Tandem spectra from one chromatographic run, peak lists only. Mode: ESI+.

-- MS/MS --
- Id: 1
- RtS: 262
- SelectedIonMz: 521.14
133.0860 / 804
149.0447 / 144
167.0555 / 322
177.1121 / 158
299.0614 / 999
300.0619 / 336
301.0589 / 217
344.9756 / 248
345.9765 / 89
359.0280 / 85

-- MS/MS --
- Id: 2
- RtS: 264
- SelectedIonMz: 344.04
89.0603 / 118
98.9846 / 999
102.0918 / 25
116.9950 / 15
133.0860 / 89
174.9922 / 399
176.9891 / 81
177.1121 / 16
251.0000 / 53
252.9968 / 31

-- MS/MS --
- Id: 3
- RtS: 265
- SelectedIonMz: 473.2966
59.0500 / 795
73.0291 / 62
87.0447 / 330
89.0603 / 999
90.0637 / 48
103.0758 / 584
113.0600 / 66
129.0549 / 52
131.0704 / 62
133.0860 / 287

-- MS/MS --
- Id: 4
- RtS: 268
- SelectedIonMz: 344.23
89.0603 / 110
98.9846 / 999
102.0918 / 25
116.9951 / 17
133.0860 / 79
174.9922 / 396
176.9890 / 81
177.1120 / 18
251.0001 / 57
252.9970 / 32

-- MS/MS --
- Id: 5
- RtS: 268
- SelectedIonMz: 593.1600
73.0476 / 402
89.0603 / 310
91.0580 / 999
133.0860 / 89
167.0556 / 205
239.0948 / 243
268.9781 / 75
285.0094 / 596
286.0099 / 134
299.0616 / 244

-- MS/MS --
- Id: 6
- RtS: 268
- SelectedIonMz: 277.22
81.0009 / 230
109.0320 / 260
123.0475 / 42
137.0629 / 26
149.0234 / 999
151.0785 / 43
161.0990 / 30
177.0050 / 21
193.1254 / 42
249.1879 / 65

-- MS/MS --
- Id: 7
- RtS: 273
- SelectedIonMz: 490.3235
59.0500 / 861
60.0533 / 28
87.0445 / 82
89.0603 / 999
90.0636 / 50
103.0758 / 814
104.0790 / 50
133.0861 / 370
147.1016 / 113
177.1128 / 38

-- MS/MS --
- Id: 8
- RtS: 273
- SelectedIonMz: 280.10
81.0009 / 30
109.0320 / 28
113.0601 / 632
114.0634 / 46
118.9429 / 61
136.9533 / 73
149.0234 / 999
150.0267 / 102
160.9895 / 185
179.0002 / 405

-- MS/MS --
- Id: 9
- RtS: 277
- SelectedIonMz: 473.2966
59.0500 / 863
73.0655 / 36
87.0447 / 277
89.0603 / 999
90.0636 / 44
103.0758 / 654
113.0601 / 39
131.0707 / 38
133.0860 / 238
147.1017 / 51

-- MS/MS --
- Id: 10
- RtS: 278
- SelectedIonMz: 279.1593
57.0708 / 190
81.0009 / 201
109.0320 / 196
113.0601 / 783
118.9429 / 191
136.9533 / 143
149.0234 / 999
150.0267 / 89
160.9896 / 178
179.0002 / 399

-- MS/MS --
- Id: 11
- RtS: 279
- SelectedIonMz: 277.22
81.0009 / 210
109.0320 / 262
123.0476 / 40
137.0629 / 26
149.0234 / 999
151.0785 / 43
161.0990 / 28
177.0051 / 30
193.1255 / 39
249.1879 / 60

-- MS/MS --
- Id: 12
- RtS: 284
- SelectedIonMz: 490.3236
59.0500 / 847
73.0654 / 44
87.0445 / 93
89.0603 / 999
90.0637 / 54
103.0758 / 817
104.0791 / 48
113.0598 / 61
133.0860 / 379
147.1015 / 112

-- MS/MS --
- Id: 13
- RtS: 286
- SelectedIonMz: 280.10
90.9482 / 29
113.0601 / 791
114.0634 / 53
118.9429 / 89
136.9532 / 93
149.0234 / 999
150.0267 / 89
160.9895 / 244
179.0001 / 571
180.0025 / 39

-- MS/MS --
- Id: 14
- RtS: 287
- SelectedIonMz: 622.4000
131.0704 / 113
133.0860 / 999
134.0894 / 84
147.0651 / 149
147.1015 / 124
177.1124 / 218
225.0426 / 131
239.0946 / 205
299.0614 / 78
367.2121 / 81

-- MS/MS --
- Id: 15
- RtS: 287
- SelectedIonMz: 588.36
129.0548 / 359
133.0860 / 999
157.0496 / 174
157.0861 / 93
173.0600 / 97
175.0602 / 92
175.0755 / 102
177.1124 / 221
201.0755 / 100
243.1224 / 95

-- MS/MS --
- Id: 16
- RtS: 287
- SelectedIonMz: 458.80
113.0600 / 999
114.0634 / 122
133.0859 / 269
167.0553 / 40
176.1281 / 58
177.1124 / 41
220.1542 / 67
225.0419 / 47
230.1387 / 100
264.1799 / 51

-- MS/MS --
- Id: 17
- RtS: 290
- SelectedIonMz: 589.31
129.0547 / 192
131.0704 / 62
133.0860 / 999
157.0497 / 86
157.0861 / 39
175.0603 / 41
177.1124 / 171
201.0761 / 56
245.1013 / 57
589.3156 / 45

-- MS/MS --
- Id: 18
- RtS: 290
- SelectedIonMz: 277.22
81.0009 / 217
109.0319 / 259
123.0475 / 42
137.0629 / 27
149.0234 / 999
151.0784 / 43
161.0990 / 28
177.0050 / 41
193.1255 / 40
249.1878 / 55

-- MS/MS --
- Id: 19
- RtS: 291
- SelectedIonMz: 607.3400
129.0548 / 133
131.0704 / 60
133.0860 / 999
134.0892 / 49
157.0498 / 61
175.0602 / 40
177.1121 / 248
195.1228 / 43
241.1426 / 35
245.1021 / 33

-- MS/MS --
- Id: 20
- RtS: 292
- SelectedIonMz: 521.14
113.0600 / 130
133.0860 / 489
149.0448 / 135
167.0554 / 369
177.1122 / 101
299.0613 / 999
300.0619 / 360
301.0590 / 232
344.9759 / 231
345.9762 / 93

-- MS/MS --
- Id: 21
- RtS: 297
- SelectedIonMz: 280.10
109.0320 / 25
113.0600 / 355
114.0634 / 25
118.9429 / 77
136.9533 / 71
149.0233 / 999
150.0267 / 97
160.9895 / 204
179.0001 / 516
180.0026 / 37

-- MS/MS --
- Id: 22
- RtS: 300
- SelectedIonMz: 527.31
113.0601 / 999
114.0634 / 69
133.0860 / 237
167.0705 / 56
177.1128 / 50
183.0652 / 50
185.0810 / 48
227.0913 / 265
229.1076 / 62
525.2878 / 363

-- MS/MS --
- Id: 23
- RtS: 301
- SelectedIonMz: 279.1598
57.0708 / 187
81.0009 / 184
109.0320 / 189
113.0601 / 346
118.9429 / 250
136.9533 / 220
149.0235 / 999
150.0268 / 98
160.9896 / 249
179.0002 / 561

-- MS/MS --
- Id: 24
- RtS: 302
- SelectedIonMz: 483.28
105.0339 / 19
113.0601 / 999
114.0634 / 71
133.0860 / 124
139.0753 / 19
157.0847 / 38
177.1124 / 19
425.8277 / 37
443.8385 / 19
481.2620 / 176

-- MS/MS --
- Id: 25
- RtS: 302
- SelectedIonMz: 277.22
81.0009 / 208
109.0320 / 248
123.0476 / 38
149.0234 / 999
151.0785 / 44
161.0990 / 30
176.9848 / 26
177.0050 / 50
193.1255 / 41
249.1881 / 59

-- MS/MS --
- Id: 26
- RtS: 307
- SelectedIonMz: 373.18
89.0603 / 159
91.0580 / 539
268.9776 / 146
285.0094 / 999
286.0097 / 326
287.0070 / 257
299.0612 / 106
355.0699 / 141
356.0703 / 79
373.1830 / 456

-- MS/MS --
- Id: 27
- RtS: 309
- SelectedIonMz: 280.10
90.9482 / 35
113.0601 / 277
118.9429 / 135
136.9533 / 118
149.0234 / 999
150.0267 / 96
160.9895 / 319
177.0050 / 31
179.0002 / 801
180.0025 / 58

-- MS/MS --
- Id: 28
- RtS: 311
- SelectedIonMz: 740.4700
167.0557 / 290
175.0966 / 216
177.1123 / 837
197.1171 / 265
239.1271 / 188
241.1435 / 363
299.0616 / 999
300.0622 / 188
344.9765 / 251
359.0282 / 484

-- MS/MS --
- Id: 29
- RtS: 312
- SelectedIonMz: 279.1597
57.0708 / 186
81.0009 / 178
109.0320 / 171
113.0601 / 252
118.9429 / 303
136.9533 / 232
149.0234 / 999
150.0267 / 96
160.9895 / 344
179.0002 / 626

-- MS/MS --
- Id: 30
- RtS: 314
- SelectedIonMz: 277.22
81.0009 / 208
109.0319 / 260
123.0475 / 42
149.0234 / 999
151.0785 / 42
161.0992 / 29
176.9847 / 27
177.0050 / 35
193.1255 / 39
249.1880 / 53

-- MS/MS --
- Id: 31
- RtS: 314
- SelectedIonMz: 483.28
105.0340 / 23
113.0601 / 999
114.0634 / 70
133.0860 / 122
139.0755 / 23
157.0848 / 34
167.0704 / 19
177.1127 / 18
425.8262 / 35
481.2621 / 124

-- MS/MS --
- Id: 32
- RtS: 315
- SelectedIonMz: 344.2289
89.0604 / 101
98.9847 / 999
116.9952 / 28
133.0862 / 41
174.9923 / 148
176.9894 / 31

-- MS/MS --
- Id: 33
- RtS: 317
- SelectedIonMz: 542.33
113.0600 / 999
133.0860 / 203
187.1076 / 74
229.1296 / 115
243.1229 / 71
281.1604 / 74
309.1554 / 171
457.2762 / 155
496.2865 / 78
542.3299 / 390

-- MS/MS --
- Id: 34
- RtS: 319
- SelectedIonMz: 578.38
133.0860 / 999
145.0495 / 102
147.1016 / 202
167.0555 / 105
173.0598 / 135
177.1126 / 235
285.0098 / 86
285.1119 / 95
367.2129 / 81
481.2627 / 81

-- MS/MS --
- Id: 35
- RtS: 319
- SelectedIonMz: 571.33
133.0861 / 999
167.0704 / 201
173.0598 / 121
177.1124 / 246
185.0810 / 239
227.0912 / 818
228.0945 / 124
229.1074 / 544
437.1886 / 139
569.3141 / 965

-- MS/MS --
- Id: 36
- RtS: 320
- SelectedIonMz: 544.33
113.0601 / 999
114.0634 / 73
133.0861 / 193
157.0861 / 41
187.1080 / 39
229.1296 / 62
243.1227 / 46
309.1552 / 74
457.2762 / 82
542.3298 / 162

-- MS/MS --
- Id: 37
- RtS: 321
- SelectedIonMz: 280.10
113.0601 / 296
118.9429 / 161
136.9532 / 144
149.0234 / 999
150.0267 / 97
160.9895 / 395
179.0002 / 962
180.0026 / 68
197.0107 / 37
230.8682 / 38

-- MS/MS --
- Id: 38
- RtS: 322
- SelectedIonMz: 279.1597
57.0708 / 178
81.0009 / 173
109.0320 / 184
113.0601 / 225
118.9429 / 217
136.9533 / 175
149.0234 / 999
150.0267 / 99
160.9896 / 206
179.0002 / 470

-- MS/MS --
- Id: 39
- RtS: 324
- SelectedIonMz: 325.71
89.0603 / 47
98.9847 / 999
103.0758 / 11
113.0601 / 334
114.0633 / 26
133.0860 / 19
174.9922 / 137

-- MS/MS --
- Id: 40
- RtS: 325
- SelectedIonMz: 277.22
81.0009 / 212
109.0320 / 254
123.0476 / 42
149.0234 / 999
151.0786 / 46
161.0990 / 27
176.9848 / 27
177.0051 / 46
193.1256 / 42
249.1880 / 58

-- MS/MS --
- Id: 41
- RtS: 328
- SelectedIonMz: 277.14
81.0009 / 216
109.0320 / 269
123.0476 / 42
149.0234 / 999
151.0786 / 45
161.0990 / 31
177.0048 / 47
193.1255 / 39
249.1879 / 60
277.1409 / 105

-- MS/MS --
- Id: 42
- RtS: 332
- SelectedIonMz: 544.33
113.0601 / 999
114.0634 / 71
133.0861 / 171
187.1079 / 52
229.1299 / 82
243.1227 / 73
309.1557 / 122
457.2769 / 114
496.2864 / 56
542.3299 / 215

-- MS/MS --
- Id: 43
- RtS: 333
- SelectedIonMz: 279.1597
57.0707 / 190
81.0009 / 180
109.0320 / 199
113.0601 / 318
118.9429 / 226
136.9533 / 189
149.0234 / 999
150.0267 / 93
160.9896 / 223
179.0002 / 522

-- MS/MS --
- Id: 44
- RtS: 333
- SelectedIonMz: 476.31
105.0340 / 115
113.0601 / 410
133.0860 / 999
134.0894 / 73
167.0558 / 98
175.0755 / 143
177.1122 / 213
225.0430 / 94
239.0959 / 117
299.0615 / 112

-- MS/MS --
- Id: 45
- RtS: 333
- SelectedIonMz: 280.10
90.9483 / 38
113.0601 / 348
118.9429 / 167
136.9533 / 147
149.0234 / 977
150.0267 / 105
160.9895 / 414
179.0002 / 999
180.0026 / 74
230.8683 / 36

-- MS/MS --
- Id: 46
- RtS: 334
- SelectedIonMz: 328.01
98.9847 / 999
174.9923 / 106
176.9893 / 23

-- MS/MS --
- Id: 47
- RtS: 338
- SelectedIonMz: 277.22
81.0009 / 205
109.0320 / 258
123.0476 / 40
149.0234 / 999
151.0786 / 43
161.0991 / 29
176.9847 / 28
177.0050 / 43
193.1257 / 40
249.1880 / 57

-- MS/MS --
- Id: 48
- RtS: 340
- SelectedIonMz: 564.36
131.0703 / 93
133.0861 / 999
167.0703 / 91
173.0597 / 106
175.0754 / 279
177.1123 / 240
197.1173 / 80
219.1014 / 100
239.1278 / 256
548.4160 / 152

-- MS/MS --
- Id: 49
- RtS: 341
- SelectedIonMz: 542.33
113.0601 / 999
133.0860 / 239
177.1123 / 71
199.0965 / 159
229.1299 / 63
241.1068 / 122
243.1227 / 294
309.1553 / 85
457.2771 / 90
542.3293 / 208

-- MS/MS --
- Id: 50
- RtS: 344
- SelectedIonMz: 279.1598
57.0708 / 177
81.0009 / 190
109.0320 / 191
113.0601 / 260
118.9429 / 238
136.9533 / 205
149.0234 / 999
150.0267 / 98
160.9896 / 234
179.0002 / 541

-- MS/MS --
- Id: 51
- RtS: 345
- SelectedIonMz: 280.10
90.9483 / 30
113.0601 / 301
118.9428 / 124
136.9533 / 113
149.0234 / 999
150.0267 / 96
160.9895 / 299
177.0049 / 29
179.0002 / 754
180.0026 / 53

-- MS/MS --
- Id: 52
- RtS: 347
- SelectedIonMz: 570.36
133.0860 / 999
139.0754 / 92
153.0908 / 77
167.0707 / 69
173.0600 / 68
177.1123 / 233
199.0962 / 201
225.1121 / 136
243.1224 / 675
244.1262 / 94

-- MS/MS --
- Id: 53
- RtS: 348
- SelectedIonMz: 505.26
105.0341 / 52
113.0601 / 300
114.0635 / 32
133.0860 / 366
167.0555 / 35
177.1120 / 81
225.1111 / 32
418.9944 / 69
419.9944 / 32
505.2619 / 999

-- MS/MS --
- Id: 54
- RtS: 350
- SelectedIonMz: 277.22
81.0009 / 205
109.0320 / 249
123.0475 / 42
137.0629 / 24
149.0234 / 999
151.0785 / 47
161.0988 / 25
177.0050 / 43
193.1255 / 42
249.1879 / 57

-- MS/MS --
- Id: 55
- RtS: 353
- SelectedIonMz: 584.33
133.0860 / 559
197.0810 / 291
197.1173 / 262
199.0966 / 325
239.1277 / 178
241.1066 / 999
241.1435 / 347
242.1101 / 160
243.1227 / 818
566.4277 / 168

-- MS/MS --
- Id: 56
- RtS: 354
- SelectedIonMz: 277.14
81.0009 / 213
109.0319 / 252
123.0475 / 43
149.0234 / 999
151.0785 / 44
176.9847 / 29
177.0049 / 58
193.1256 / 41
249.1879 / 56
277.1411 / 134

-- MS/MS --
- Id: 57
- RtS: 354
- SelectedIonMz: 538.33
113.0601 / 271
133.0860 / 294
167.0556 / 293
197.1172 / 138
239.1275 / 133
241.1433 / 170
299.0616 / 999
300.0621 / 371
301.0591 / 245
344.9760 / 218

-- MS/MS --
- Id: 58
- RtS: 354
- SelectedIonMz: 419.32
89.0603 / 231
101.0602 / 21
103.0759 / 35
113.0601 / 49
119.0494 / 51
133.0861 / 148
149.0234 / 190
177.1121 / 26
225.1121 / 22
417.2093 / 999

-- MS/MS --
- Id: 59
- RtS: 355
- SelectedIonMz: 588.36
133.0861 / 999
139.0754 / 855
140.0789 / 73
157.0859 / 215
173.0599 / 228
175.0756 / 175
177.1130 / 198
199.0968 / 154
219.1015 / 78
243.1228 / 355

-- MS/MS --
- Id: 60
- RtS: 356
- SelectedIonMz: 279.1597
57.0708 / 185
81.0009 / 179
109.0320 / 174
113.0601 / 533
118.9429 / 312
136.9533 / 247
149.0234 / 999
150.0268 / 102
160.9896 / 292
179.0002 / 674

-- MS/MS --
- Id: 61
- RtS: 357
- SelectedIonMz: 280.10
90.9482 / 28
113.0601 / 622
114.0634 / 46
118.9429 / 105
136.9533 / 106
149.0234 / 999
150.0267 / 104
160.9895 / 274
179.0001 / 678
180.0026 / 47

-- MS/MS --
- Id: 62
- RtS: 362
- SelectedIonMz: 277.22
81.0009 / 204
109.0320 / 244
123.0476 / 42
137.0630 / 25
149.0234 / 999
151.0785 / 41
161.0990 / 26
177.0051 / 51
193.1256 / 38
249.1880 / 54

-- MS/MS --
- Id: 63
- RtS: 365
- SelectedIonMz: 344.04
89.0604 / 103
98.9847 / 999
100.0762 / 13
116.9952 / 27
133.0862 / 39
174.9923 / 148
176.9894 / 28
198.1489 / 11

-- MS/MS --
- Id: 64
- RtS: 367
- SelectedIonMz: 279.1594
57.0708 / 186
81.0009 / 175
109.0320 / 182
113.0601 / 107
118.9429 / 325
136.9533 / 265
149.0234 / 999
150.0268 / 99
160.9896 / 308
179.0002 / 708

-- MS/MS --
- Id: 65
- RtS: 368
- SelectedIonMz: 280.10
113.0601 / 106
118.9429 / 129
136.9532 / 119
149.0234 / 999
150.0267 / 102
160.9895 / 324
177.0050 / 30
179.0002 / 813
180.0025 / 59
197.0107 / 30

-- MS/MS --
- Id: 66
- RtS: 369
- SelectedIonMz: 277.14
81.0009 / 210
109.0319 / 260
123.0475 / 37
149.0234 / 999
151.0785 / 43
161.0990 / 29
177.0050 / 57
193.1255 / 41
249.1880 / 56
277.1410 / 201

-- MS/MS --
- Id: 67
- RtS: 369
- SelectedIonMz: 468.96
109.0653 / 34
113.0601 / 156
131.0705 / 42
133.0860 / 999
134.0896 / 54
153.0910 / 679
154.0942 / 46
171.1379 / 30
177.1122 / 138
221.1378 / 27

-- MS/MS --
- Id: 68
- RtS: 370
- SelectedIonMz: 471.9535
102.0682 / 77
113.0600 / 185
131.0702 / 50
133.0860 / 999
134.0894 / 89
153.0910 / 590
154.0944 / 56
173.0599 / 71
175.0751 / 48
177.1122 / 144

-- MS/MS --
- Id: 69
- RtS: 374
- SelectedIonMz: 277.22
81.0009 / 216
109.0319 / 252
123.0475 / 41
149.0234 / 999
151.0786 / 43
161.0990 / 26
176.9848 / 30
177.0050 / 41
193.1255 / 40
249.1879 / 60

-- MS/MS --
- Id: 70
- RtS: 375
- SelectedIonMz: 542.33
113.0601 / 999
133.0860 / 186
157.0860 / 35
177.1124 / 40
197.1172 / 31
229.1296 / 26
241.1433 / 39
309.1555 / 41
457.2761 / 38
542.3306 / 100

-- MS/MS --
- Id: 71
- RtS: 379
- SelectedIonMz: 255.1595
107.0860 / 138
109.1016 / 222
123.1172 / 290
149.1326 / 124
153.0911 / 622
163.1483 / 111
167.1068 / 132
191.1431 / 288
209.1537 / 999
210.1570 / 159

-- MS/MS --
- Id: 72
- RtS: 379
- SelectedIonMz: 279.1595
57.0707 / 174
81.0009 / 170
109.0319 / 174
118.9429 / 329
136.9533 / 250
149.0234 / 999
150.0267 / 98
160.9895 / 313
179.0002 / 709
277.1409 / 77

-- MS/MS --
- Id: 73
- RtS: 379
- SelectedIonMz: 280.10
113.0600 / 88
118.9429 / 169
136.9533 / 152
149.0234 / 980
150.0267 / 100
160.9895 / 414
177.0049 / 42
179.0001 / 999
180.0025 / 66
197.0107 / 38

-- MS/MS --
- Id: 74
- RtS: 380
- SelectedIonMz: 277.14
81.0009 / 205
109.0320 / 242
123.0476 / 38
149.0234 / 999
151.0786 / 40
161.0992 / 27
177.0050 / 56
193.1256 / 39
249.1879 / 55
277.1409 / 164

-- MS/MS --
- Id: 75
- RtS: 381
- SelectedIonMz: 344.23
89.0603 / 105
98.9847 / 999
116.9951 / 16
133.0861 / 76
174.9922 / 392
176.9891 / 81
177.1121 / 15
251.0000 / 55
252.9970 / 29

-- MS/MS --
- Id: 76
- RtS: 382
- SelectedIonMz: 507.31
106.0520 / 17
113.0601 / 153
131.0703 / 20
133.0860 / 251
145.0861 / 21
167.0702 / 18
177.1123 / 61
225.1120 / 53
418.9945 / 34
505.2618 / 999

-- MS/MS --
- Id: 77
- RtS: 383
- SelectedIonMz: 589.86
124.0810 / 82
131.0707 / 62
133.0860 / 999
134.0894 / 79
157.0861 / 137
173.0595 / 132
175.0752 / 129
177.1122 / 188
219.1011 / 54
241.1438 / 59

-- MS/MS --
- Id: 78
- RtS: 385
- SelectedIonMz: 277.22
81.0009 / 197
109.0320 / 235
123.0475 / 40
149.0234 / 999
151.0786 / 41
158.9942 / 29
176.9848 / 30
177.0051 / 68
193.1255 / 41
249.1880 / 51

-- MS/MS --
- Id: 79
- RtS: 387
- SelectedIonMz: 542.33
113.0601 / 999
133.0861 / 276
153.0911 / 134
157.0863 / 35
177.1126 / 61
229.1297 / 27
241.1436 / 40
309.1559 / 32
457.2770 / 49
542.3303 / 109

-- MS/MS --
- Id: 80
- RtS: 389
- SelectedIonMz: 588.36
131.0708 / 36
133.0861 / 999
134.0895 / 67
157.0861 / 243
173.0597 / 132
175.0759 / 120
177.1124 / 176
199.1697 / 29
219.1021 / 29
239.1273 / 29

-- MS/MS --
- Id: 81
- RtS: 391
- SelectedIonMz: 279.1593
57.0708 / 173
81.0009 / 178
109.0320 / 174
118.9429 / 347
136.9533 / 313
149.0234 / 999
150.0268 / 104
160.9896 / 341
179.0002 / 805
277.1409 / 82

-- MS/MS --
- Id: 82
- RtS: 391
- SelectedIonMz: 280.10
81.0009 / 26
113.0600 / 50
118.9429 / 109
136.9533 / 106
149.0234 / 999
150.0267 / 100
160.9895 / 312
177.0050 / 27
179.0002 / 656
180.0026 / 42

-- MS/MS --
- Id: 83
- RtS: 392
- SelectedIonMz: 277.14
81.0009 / 203
109.0320 / 247
123.0476 / 40
149.0234 / 999
151.0786 / 41
161.0991 / 29
177.0050 / 55
193.1254 / 44
249.1880 / 54
277.1411 / 224

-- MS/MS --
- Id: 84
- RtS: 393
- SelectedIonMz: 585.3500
131.0705 / 61
133.0861 / 766
153.0910 / 999
154.0945 / 116
173.0599 / 114
177.1123 / 129
179.1066 / 102
197.1172 / 251
199.1693 / 53
241.1435 / 321

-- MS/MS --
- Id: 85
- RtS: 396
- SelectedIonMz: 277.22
81.0009 / 211
109.0320 / 256
123.0476 / 42
149.0234 / 999
151.0784 / 41
161.0991 / 30
176.9848 / 28
177.0051 / 62
193.1255 / 39
249.1879 / 55

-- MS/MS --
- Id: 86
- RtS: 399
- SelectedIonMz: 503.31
105.0339 / 30
113.0601 / 999
114.0634 / 350
115.0643 / 28
133.0860 / 160
134.0891 / 21
157.0858 / 21
175.0754 / 28
177.1123 / 21
501.2695 / 34

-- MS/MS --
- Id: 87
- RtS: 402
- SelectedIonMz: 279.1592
57.0708 / 176
81.0009 / 174
109.0320 / 179
118.9430 / 310
136.9533 / 233
149.0235 / 999
150.0268 / 92
160.9896 / 301
179.0002 / 676
277.1410 / 92

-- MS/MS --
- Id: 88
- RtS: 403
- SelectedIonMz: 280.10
113.0601 / 42
118.9429 / 163
136.9533 / 160
149.0234 / 917
150.0267 / 94
160.9896 / 407
177.0051 / 36
179.0002 / 999
180.0026 / 64
278.1446 / 35

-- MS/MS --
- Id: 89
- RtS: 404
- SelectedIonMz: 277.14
81.0009 / 210
109.0320 / 263
123.0476 / 41
149.0234 / 999
151.0785 / 44
161.0989 / 33
177.0050 / 64
193.1255 / 43
249.1879 / 52
277.1410 / 356

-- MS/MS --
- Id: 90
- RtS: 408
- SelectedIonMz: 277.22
81.0009 / 201
109.0320 / 250
123.0476 / 39
137.0630 / 23
149.0235 / 999
151.0786 / 43
161.0991 / 29
177.0051 / 59
193.1256 / 37
249.1881 / 59

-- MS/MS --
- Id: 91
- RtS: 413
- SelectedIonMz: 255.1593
57.0708 / 107
98.9848 / 118
107.0860 / 220
109.1017 / 101
125.0964 / 149
153.0912 / 999
154.0946 / 102
163.1483 / 107
191.1433 / 148
209.1538 / 625

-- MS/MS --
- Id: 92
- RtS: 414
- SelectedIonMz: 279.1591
57.0708 / 183
81.0009 / 174
109.0320 / 178
118.9429 / 368
136.9533 / 284
149.0235 / 999
150.0268 / 92
160.9896 / 338
179.0002 / 797
180.0025 / 51

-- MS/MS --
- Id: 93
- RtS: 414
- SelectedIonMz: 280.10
113.0601 / 34
118.9429 / 170
136.9533 / 143
149.0234 / 885
150.0267 / 88
160.9896 / 401
177.0050 / 39
179.0002 / 999
180.0027 / 74
197.0109 / 37

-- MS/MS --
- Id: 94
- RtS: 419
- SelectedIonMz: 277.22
81.0009 / 208
109.0320 / 252
123.0477 / 38
137.0628 / 25
149.0234 / 999
151.0786 / 43
161.0991 / 29
177.0051 / 49
193.1256 / 38
249.1879 / 57

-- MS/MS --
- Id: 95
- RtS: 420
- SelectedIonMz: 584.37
133.0861 / 383
151.1118 / 122
177.1123 / 106
179.1068 / 228
195.1017 / 142
197.1174 / 719
199.1694 / 89
239.1278 / 464
241.1435 / 999
242.1469 / 148

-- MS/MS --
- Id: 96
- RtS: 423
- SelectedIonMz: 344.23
89.0603 / 133
98.9847 / 999
106.0524 / 12
116.9951 / 16
133.0861 / 94
174.9922 / 380
176.9891 / 77
177.1122 / 17
251.0000 / 52
252.9969 / 30

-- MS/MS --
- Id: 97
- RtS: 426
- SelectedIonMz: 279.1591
57.0708 / 176
81.0009 / 179
109.0320 / 181
118.9430 / 206
136.9533 / 173
149.0235 / 999
150.0267 / 103
151.0784 / 32
160.9896 / 213
179.0002 / 488

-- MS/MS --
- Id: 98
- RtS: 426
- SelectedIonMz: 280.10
113.0601 / 29
118.9429 / 116
136.9533 / 119
149.0235 / 999
150.0268 / 99
160.9896 / 291
177.0051 / 28
179.0002 / 769
180.0025 / 56
197.0109 / 29

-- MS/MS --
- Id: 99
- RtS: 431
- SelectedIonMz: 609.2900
133.0860 / 214
239.0949 / 431
239.1274 / 189
241.1434 / 218
285.0095 / 550
299.0615 / 391
355.0697 / 774
356.0703 / 178
418.9949 / 172
609.2884 / 999

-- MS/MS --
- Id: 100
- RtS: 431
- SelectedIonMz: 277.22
81.0009 / 210
109.0320 / 257
123.0477 / 37
149.0234 / 999
151.0786 / 46
161.0990 / 29
176.9848 / 23
177.0050 / 60
193.1255 / 40
249.1880 / 60

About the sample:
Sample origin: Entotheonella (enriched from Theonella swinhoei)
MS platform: Q Exactive
Data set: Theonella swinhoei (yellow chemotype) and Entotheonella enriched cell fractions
